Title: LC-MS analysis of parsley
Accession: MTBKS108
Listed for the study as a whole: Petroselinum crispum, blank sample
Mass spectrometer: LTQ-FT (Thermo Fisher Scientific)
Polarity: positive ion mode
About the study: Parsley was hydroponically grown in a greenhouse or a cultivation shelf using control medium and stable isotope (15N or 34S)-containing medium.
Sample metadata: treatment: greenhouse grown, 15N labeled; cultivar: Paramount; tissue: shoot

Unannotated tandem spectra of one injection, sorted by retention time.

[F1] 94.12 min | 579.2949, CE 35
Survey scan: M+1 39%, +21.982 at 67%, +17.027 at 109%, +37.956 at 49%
strong (>30%): 561.2719 191.0563 543.5749 383.3304
medium (5-30%): 519.3318 405.4267 560.3444 562.9235 490.2664 549.1817 542.7364 337.3286 547.3854 505.3831 394.7594 439.2371 341.1276 521.2109 399.2883 475.2795 523.2044 375.6630

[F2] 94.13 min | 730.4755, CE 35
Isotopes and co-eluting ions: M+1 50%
strong (>30%): 534.3825 678.4189 502.5541 696.1742
medium (5-30%): 501.4645 713.2881 533.4092 687.6266 475.4456 671.4735 597.1487 695.4995 638.7584 664.4084 639.5837 657.0849 628.5788 467.2916 258.3211 633.0793 645.5209 565.3250

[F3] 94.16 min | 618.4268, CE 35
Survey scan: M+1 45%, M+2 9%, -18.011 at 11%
strong (>30%): 582.3270 600.4146
medium (5-30%): 490.3359 599.7800 365.3300 221.0992 414.3542 233.1526 383.2936 223.2030 337.0876 225.0839 197.2113 255.2504 287.2776 508.3991 270.2778 327.2322 273.2858 396.3624 525.8268 203.0960

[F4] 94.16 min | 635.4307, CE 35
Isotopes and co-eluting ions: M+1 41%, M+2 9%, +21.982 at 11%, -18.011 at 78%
strong (>30%): 617.2576
medium (5-30%): 309.2020 618.3904 599.3577 414.3306 371.2227 575.4580 451.3478 531.3866 449.4824 501.3459 415.3036 591.4337 445.2062 547.5145 375.1439 299.2639 616.1602 441.3818 443.0729 204.9955 585.9040

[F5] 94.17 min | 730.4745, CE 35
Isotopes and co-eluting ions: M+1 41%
strong (>30%): 677.4416 533.3669 501.4850
medium (5-30%): 695.2136 694.6099 663.2953 483.3920 645.3344 627.5280
weak (<5%): 609.3746 475.1968 713.2130 241.2383 561.4474 618.8050 307.3508 243.2320 393.2880 684.8760 486.4202 445.4840 464.8384

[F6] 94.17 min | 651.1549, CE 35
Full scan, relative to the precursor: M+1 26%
strong (>30%): 271.0306 519.0792
medium (5-30%): 433.1906
weak (<5%): 565.0880 403.2771 475.1339 632.4420 501.0522

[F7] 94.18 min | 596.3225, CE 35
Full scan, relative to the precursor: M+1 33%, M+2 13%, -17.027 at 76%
strong (>30%): 578.3724 301.2123 302.1686 501.2445 464.1379 579.1150 405.3546
medium (5-30%): 254.1411 348.9742 480.4762 473.4194 533.0775 338.7033 479.7162 521.9882 364.4265 519.8421 358.1200 440.2355 340.7433 433.2339 233.2023

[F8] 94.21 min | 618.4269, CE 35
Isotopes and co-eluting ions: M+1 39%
strong (>30%): 600.2226 582.3493
medium (5-30%): 490.2853 233.1102 255.1894 271.1781 383.3076 432.4675 564.4085 567.4641 414.3856 399.1652 360.2845 427.2229 365.2612 273.1436 299.3492 194.9349 506.5898 289.2186 305.2722 401.4152

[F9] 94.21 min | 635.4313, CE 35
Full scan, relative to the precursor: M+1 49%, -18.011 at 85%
strong (>30%): 617.3498 575.5083
medium (5-30%): 599.2468 573.4342 561.2537 589.2238 618.3915 419.3510 503.0379 450.8264 225.2108 437.1797 348.4224 434.7835 505.3994 523.4096 271.1191 489.2241 381.2964 327.3226 401.4844 448.9825

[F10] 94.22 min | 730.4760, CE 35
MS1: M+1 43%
strong (>30%): 677.4025 533.3464 501.4176 694.4811 695.1172
medium (5-30%): 645.3569 663.3257 627.0727 475.5132 483.5659 712.4048 609.5325 445.1129
weak (<5%): 641.5909 371.1254 506.5325 659.3493 637.3033 415.7026 601.2941 673.8140 321.9776

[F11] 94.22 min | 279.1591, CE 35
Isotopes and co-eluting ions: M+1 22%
strong (>30%): 204.8272 148.8941
medium (5-30%): 204.1151 261.1998 221.0882 124.0748
weak (<5%): 201.0696 250.2372 94.9899 222.9346 251.2226 193.0414 234.9537 166.8988 162.9242 110.0712 263.1575 120.9674 237.2270 232.9326

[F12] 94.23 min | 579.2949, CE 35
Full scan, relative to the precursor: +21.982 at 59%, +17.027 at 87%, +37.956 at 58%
strong (>30%): 561.0804
medium (5-30%): 519.0529 361.3908 531.7713 479.2270 491.4001 411.4076 475.3990 307.3406 562.2762 559.8868 337.2128 248.9857 547.8701 533.0955 329.1384 257.2378 365.2133 380.9898 476.1777 265.2349 543.2802

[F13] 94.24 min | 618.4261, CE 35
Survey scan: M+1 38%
strong (>30%): 600.4247 582.3547
medium (5-30%): 414.3177 432.3801 225.2361 285.3100 490.2368 283.0748 255.1877 233.1808 365.3231 207.0268 360.2203 383.2237 549.4595 251.2440 221.1121 270.1037 275.1945 259.2905 399.1902 237.2148

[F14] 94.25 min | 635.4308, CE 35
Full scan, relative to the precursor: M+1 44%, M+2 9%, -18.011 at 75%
strong (>30%): 617.4302 618.2238
medium (5-30%): 575.2101 599.5385 590.9834 445.3174 493.0798 571.8435 475.2552 469.0572 391.3000 493.6843 431.2894 561.7156 573.4786 591.5959 185.1510 386.6824 234.7359 359.0613 263.0963 413.2860

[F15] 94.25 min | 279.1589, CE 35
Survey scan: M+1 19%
strong (>30%): 204.7612 148.9350
medium (5-30%): 261.2079 204.0975 222.9074 221.0765
weak (<5%): 236.2019 237.1996 95.0201 264.0546 209.1072 124.0470 201.1759

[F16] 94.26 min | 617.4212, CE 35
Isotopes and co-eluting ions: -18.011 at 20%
strong (>30%): 599.4443
medium (5-30%): 431.3874 581.4268 559.5944 499.3538 413.2596 263.1378 587.2935 299.2086 225.1743 429.3932 573.7516 261.2277 209.2180 348.3100
weak (<5%): 427.3922 391.3557 497.3809 251.0206 207.1593 297.3199 271.2943

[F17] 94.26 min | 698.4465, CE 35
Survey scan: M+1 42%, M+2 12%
strong (>30%): 501.4137 645.2855
medium (5-30%): 663.4213 483.3703 680.4609 662.5228 627.3127
weak (<5%): 519.5734 307.2163 600.6686 667.6025 269.2811 409.3727 679.6165 407.4748 368.2557 415.0440

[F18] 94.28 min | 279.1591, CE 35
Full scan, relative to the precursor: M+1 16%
strong (>30%): 148.9985 204.8975 204.2574
medium (5-30%): 261.2006 222.9754 221.1012
weak (<5%): 193.0740 236.1366 94.8603 237.2260

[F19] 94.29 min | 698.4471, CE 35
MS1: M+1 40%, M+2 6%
strong (>30%): 501.3229 645.4131
medium (5-30%): 663.2371
weak (<5%): 409.2766 680.2000 483.4205 600.0845

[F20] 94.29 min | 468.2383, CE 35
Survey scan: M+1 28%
strong (>30%): 450.3745 449.3740 420.0783 406.6529 352.3019 303.1389
medium (5-30%): 307.0854 431.2288 423.0112 437.2864 382.0079 194.1499 409.3091 207.2087 391.1305 323.2982 326.0605 239.1602 374.3649 397.3366 305.3080 263.1552

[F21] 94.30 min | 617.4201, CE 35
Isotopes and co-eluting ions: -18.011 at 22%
strong (>30%): 599.3652
medium (5-30%): 431.3680 559.4620 581.3917 311.2038 233.2514 363.4427 557.4366 449.4000 317.3591 525.2798 221.0421 523.4241 209.0989 335.1216 373.4091 417.2853 223.0053 395.2574
weak (<5%): 181.0742 354.6556 575.5250

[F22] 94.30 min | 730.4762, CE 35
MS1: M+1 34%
strong (>30%): 533.3680 677.4194 501.4236 695.0823
medium (5-30%): 645.4255 483.5790 663.3423 694.3821 712.2675 295.3580 627.2670 711.6661 437.3362 670.5007
weak (<5%): 441.3878 359.3296 307.2141 315.3607 461.1929 654.9948 652.1364 271.1785

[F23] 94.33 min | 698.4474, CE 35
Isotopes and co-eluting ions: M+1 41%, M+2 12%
strong (>30%): 501.3346 645.3279
medium (5-30%): 663.3055 307.3012 483.4367
weak (<5%): 409.3398 627.4435 679.7537 391.3478 563.1877 501.9896 461.6781

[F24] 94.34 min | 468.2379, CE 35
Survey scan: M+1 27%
strong (>30%): 450.5313 453.3659
medium (5-30%): 192.8103 366.2612 215.0925 323.7457 286.3271 385.2549 203.0460 310.1773 378.8806 353.3850 268.1011 386.1936 408.6713 240.2146 242.2249 436.4857 263.9861 336.2072 433.0070 449.4812

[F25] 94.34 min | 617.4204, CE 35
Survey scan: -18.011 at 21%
strong (>30%): 599.3458
medium (5-30%): 431.2885 559.5027 581.2727 225.1730 261.2279 209.1236 321.3120 541.4846 573.4682 505.2302 325.3060
weak (<5%): 183.1051 365.1785 570.9584 311.2318 347.2424 539.3472 377.3904 380.7618 525.1796 443.3800

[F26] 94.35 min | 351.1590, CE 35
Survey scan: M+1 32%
strong (>30%): 191.0970 177.0001 229.0071
medium (5-30%): 192.9904 323.2529 333.1906
weak (<5%): 187.0778 217.0372 159.0884

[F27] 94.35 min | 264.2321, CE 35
strong (>30%): 205.1728
weak (<5%): 149.0537 246.2470

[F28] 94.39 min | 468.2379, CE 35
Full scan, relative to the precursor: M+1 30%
strong (>30%): 450.4382 449.1438 314.0607 336.1226 284.0810 253.8752 451.2247 352.2440 426.4535 165.1416 203.2223 241.9274 308.3146 283.2298
medium (5-30%): 273.0308 189.9387 360.6937 363.4321 149.9346 414.3721 270.0026 287.1915

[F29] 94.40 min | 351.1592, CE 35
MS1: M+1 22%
strong (>30%): 190.9600 177.0387 229.0156
medium (5-30%): 193.0735 333.1326 323.1771
weak (<5%): 187.1486 217.1149

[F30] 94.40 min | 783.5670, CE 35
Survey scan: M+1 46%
strong (>30%): 765.4762 517.0031 503.4506 693.8451 730.0071 403.3962 621.0940 722.3036 753.3828 639.5852 764.2585 720.6331 355.3449 663.5151 533.1171 617.3029 683.4590 344.3625 716.4745 531.4517 568.0145 671.2238

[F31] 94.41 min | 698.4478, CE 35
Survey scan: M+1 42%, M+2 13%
strong (>30%): 502.4700 646.3299 663.9984
medium (5-30%): 501.3869 664.6453 628.4346 681.7373 645.2766
weak (<5%): 394.7416 410.4495 488.5479 482.1943 484.3787 610.6083 395.4421 486.8653 556.1876 431.4427 547.3892 491.4479 600.4528 549.4290

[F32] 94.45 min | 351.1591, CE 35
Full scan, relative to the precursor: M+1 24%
strong (>30%): 190.9113 176.9628 229.1298
medium (5-30%): 193.1171 323.1920 333.1469
weak (<5%): 187.1707

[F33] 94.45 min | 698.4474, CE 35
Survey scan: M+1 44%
strong (>30%): 646.3774 502.5041 501.4616
medium (5-30%): 664.3616 484.3472 681.3684 663.4926 645.2137 667.3326 512.6785 655.0875 630.1032 628.5620
weak (<5%): 637.3054 414.1375 519.5379 607.0378 586.5075 669.4120 292.9398 307.0090 610.3235

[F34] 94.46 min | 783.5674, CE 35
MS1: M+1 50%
strong (>30%): 765.3096 503.3225 751.4482 641.4528 723.0173 720.3412 573.3338 337.3878
medium (5-30%): 719.2129 523.5331 535.2515 553.5794 737.4499 721.3870 711.6911 533.4828 487.2786 309.6774 739.3356 742.0443 733.4789 571.4002

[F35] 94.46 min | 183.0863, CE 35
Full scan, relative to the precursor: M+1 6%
strong (>30%): 164.9202 146.9381
medium (5-30%): 128.9421
weak (<5%): 68.9737 98.9751 110.9910

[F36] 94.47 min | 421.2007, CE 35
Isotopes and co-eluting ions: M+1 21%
strong (>30%): 403.2438 245.1407
medium (5-30%): 299.1459 247.1346 337.1216 177.0688 233.1209 201.0883 162.9973 219.0765 229.0391 319.1836 187.1089 393.2750 261.0448 217.1665 385.2104 375.3287 215.0668 189.0616
weak (<5%): 297.0550 175.1140

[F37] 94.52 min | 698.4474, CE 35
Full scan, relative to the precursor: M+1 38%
strong (>30%): 502.5056 646.4627 501.5365
medium (5-30%): 664.3033 645.1512 681.6092 403.1528 628.5397 663.0732 680.5693 409.4105 484.3610 307.3193
weak (<5%): 639.4971 653.5256 339.2141 381.3944 600.6491 520.3569 413.2930 551.2463 511.3485

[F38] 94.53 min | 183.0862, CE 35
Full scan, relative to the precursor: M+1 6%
strong (>30%): 164.9743 146.9470
medium (5-30%): 128.9075
weak (<5%): 68.8946 110.9609 98.8924

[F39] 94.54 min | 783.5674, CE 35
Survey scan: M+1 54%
strong (>30%): 503.3875 765.3255 665.4606 718.9556
medium (5-30%): 736.9063 539.0973 723.7250 753.5437 747.5556 621.2565 737.5800 627.5730 699.5271 695.2702 683.3898 561.7306 385.2427 629.4592 521.1515 329.2039 551.8364 383.8704

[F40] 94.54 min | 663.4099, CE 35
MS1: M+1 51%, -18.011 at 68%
strong (>30%): 645.4049 501.4132
medium (5-30%): 627.4783 607.3130 333.3094 503.3070 471.4164 603.3763 487.4556 341.2266 307.2574 545.4431 267.1542 529.4357 543.2593 479.0790 269.2220 561.3715 415.2347 395.1997 547.4098 519.1255

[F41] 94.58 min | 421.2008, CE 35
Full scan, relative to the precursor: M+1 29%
strong (>30%): 403.2215 245.0532
medium (5-30%): 299.1594 247.2103 337.1555 176.9822 233.1531 319.0958 162.9485 187.0469 201.0336 261.0032 219.0890 393.2018 229.0364 217.1927 385.1938 317.2485 297.1608 375.1915
weak (<5%): 189.1237 215.0780

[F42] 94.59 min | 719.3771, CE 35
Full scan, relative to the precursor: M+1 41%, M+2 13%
strong (>30%): 507.2979 475.4864
medium (5-30%): 700.8050 483.4306 660.8922 701.7908 564.5261 467.4885 469.3497 245.2073 491.3344 399.2968 383.3225 447.4202 675.0118 521.3644 489.8657 672.3370 485.4198 547.2889 329.0521 347.4165

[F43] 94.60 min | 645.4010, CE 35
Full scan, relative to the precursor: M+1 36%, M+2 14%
strong (>30%): 627.4072
medium (5-30%): 609.4047 269.2546 433.3287 415.3587 359.3117 341.2330 323.2485 395.2471 591.6171 339.2892 291.1306 501.3535 397.4368 277.1909
weak (<5%): 535.2079 571.4356 377.3049 343.2989 211.1992 305.1662 285.1442

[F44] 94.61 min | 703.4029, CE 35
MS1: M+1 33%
strong (>30%): 491.2797 453.2659
weak (<5%): 492.4075

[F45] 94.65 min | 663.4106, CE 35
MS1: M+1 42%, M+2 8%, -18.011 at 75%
strong (>30%): 645.5012 501.4258 627.4817
medium (5-30%): 607.3270 267.1083 413.2374 609.3809 483.2999 341.2175 644.7569 585.5864 487.4053 359.2153 471.4210 411.2811 395.0228 307.1961 591.4352 415.3003 519.3029 251.2357 529.1848

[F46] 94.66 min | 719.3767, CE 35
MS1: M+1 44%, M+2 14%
strong (>30%): 507.1343 701.4233
medium (5-30%): 469.2145 700.4480 399.1525 658.7576 369.2224 475.4022 652.3056 673.7346 661.5952 519.3611 617.6835 630.9797 571.5628 365.2827 452.2344 241.2509 575.0655 419.6890 413.2973 244.9721

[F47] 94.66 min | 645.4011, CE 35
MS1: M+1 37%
strong (>30%): 627.3275
medium (5-30%): 609.4223 433.3413 341.1954 415.3679 395.1553 269.2616 359.3098 323.1910 339.1767 571.4420 501.3956 591.4481 397.2894 517.3478 377.1959 213.1691 585.3514 275.0913 305.2500
weak (<5%): 267.2129 273.2512

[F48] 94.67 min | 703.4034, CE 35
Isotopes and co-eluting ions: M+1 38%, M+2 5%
strong (>30%): 491.2998
medium (5-30%): 453.2677

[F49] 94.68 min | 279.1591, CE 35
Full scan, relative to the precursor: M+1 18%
strong (>30%): 204.9654 148.9975
medium (5-30%): 261.2361 221.2017
weak (<5%): 237.1475 223.0580 124.0473 122.9035 233.1963 236.1365 243.2429

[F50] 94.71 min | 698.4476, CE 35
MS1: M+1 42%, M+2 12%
strong (>30%): 501.4626 645.4261
medium (5-30%): 663.3369 483.3995
weak (<5%): 627.3712 307.3051 662.7047 609.4785

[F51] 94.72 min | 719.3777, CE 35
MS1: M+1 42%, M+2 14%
strong (>30%): 507.2236
medium (5-30%): 701.4204 700.5806 469.1179 546.8494 584.3934 457.2606 459.4349 626.7348 603.4429 630.6478 549.3459 631.5655 672.3910 277.3154 547.5688 601.2591 658.7858 517.6936 585.4182 325.1451 493.3414

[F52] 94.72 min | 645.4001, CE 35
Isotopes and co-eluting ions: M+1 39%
strong (>30%): 627.3339 609.4251 433.2748
medium (5-30%): 341.2530 269.3254 415.2998 395.2497 359.2578 323.2421 339.3459 591.4359 501.3600 307.2395 571.3318 317.3538 343.1993 305.2434 541.3170 377.2305 397.2124 273.2613 303.2695

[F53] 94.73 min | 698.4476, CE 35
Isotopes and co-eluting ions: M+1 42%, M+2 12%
strong (>30%): 503.4271 682.4803 370.9565 647.4883 444.7514
medium (5-30%): 665.3611 502.4200 612.5660 251.1594 265.0351 673.4554 646.8115 494.3786 382.2521 397.3108 686.3569 235.1928 597.1387 431.1729 355.2557 315.1171 415.3024

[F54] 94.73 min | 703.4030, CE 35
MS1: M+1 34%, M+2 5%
strong (>30%): 491.3030
medium (5-30%): 453.3551

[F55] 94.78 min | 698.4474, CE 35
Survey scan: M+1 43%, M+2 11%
strong (>30%): 501.3745 645.3745
medium (5-30%): 663.3112 483.3743
weak (<5%): 307.2366 627.2575 409.3015

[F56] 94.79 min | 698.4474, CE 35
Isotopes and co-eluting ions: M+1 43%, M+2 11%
strong (>30%): 647.3425 444.9324 503.3955 469.1122 231.2097 459.3447 538.5477 360.4242
medium (5-30%): 585.1778 371.1483 296.2679 582.3495 431.1943 665.8273 549.3876 222.9423 355.3195 306.3040 494.6010 611.9223 395.1584 281.0686

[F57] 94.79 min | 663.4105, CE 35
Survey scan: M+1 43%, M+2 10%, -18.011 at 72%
strong (>30%): 646.3682 502.5121 628.4109
medium (5-30%): 267.1211 501.4008 610.3646 645.1807 403.4040 552.0753 467.3389 582.5374 520.5001 504.4854 309.3210 433.2943 449.4279 604.3679 421.2000 268.2239 416.3983 313.1933 411.4788

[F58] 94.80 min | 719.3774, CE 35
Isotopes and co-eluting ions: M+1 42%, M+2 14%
strong (>30%): 507.0806 469.2433
medium (5-30%): 508.2057 524.4200 307.3638 661.3295 470.2725 702.1648 659.6091
weak (<5%): 645.4086 311.2148 590.5013 675.6251 449.3593 355.1557 475.2089 491.1766 419.4329 534.3078 443.5331 635.6958 420.2168

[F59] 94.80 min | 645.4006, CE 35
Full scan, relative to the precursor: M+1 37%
strong (>30%): 628.3102 610.3303
medium (5-30%): 434.4031 433.3984 342.3527 360.2166 416.3317 395.1921 396.1836 502.3621 572.3829 269.2168 359.2704 323.2539 270.2745 324.2876 415.3318 518.4067 592.4346 341.2593 340.0859 377.2689

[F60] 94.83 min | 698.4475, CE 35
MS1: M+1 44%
strong (>30%): 501.3967 645.3602
medium (5-30%): 663.2469 483.3434
weak (<5%): 307.3116 409.4126 519.4921 627.4791
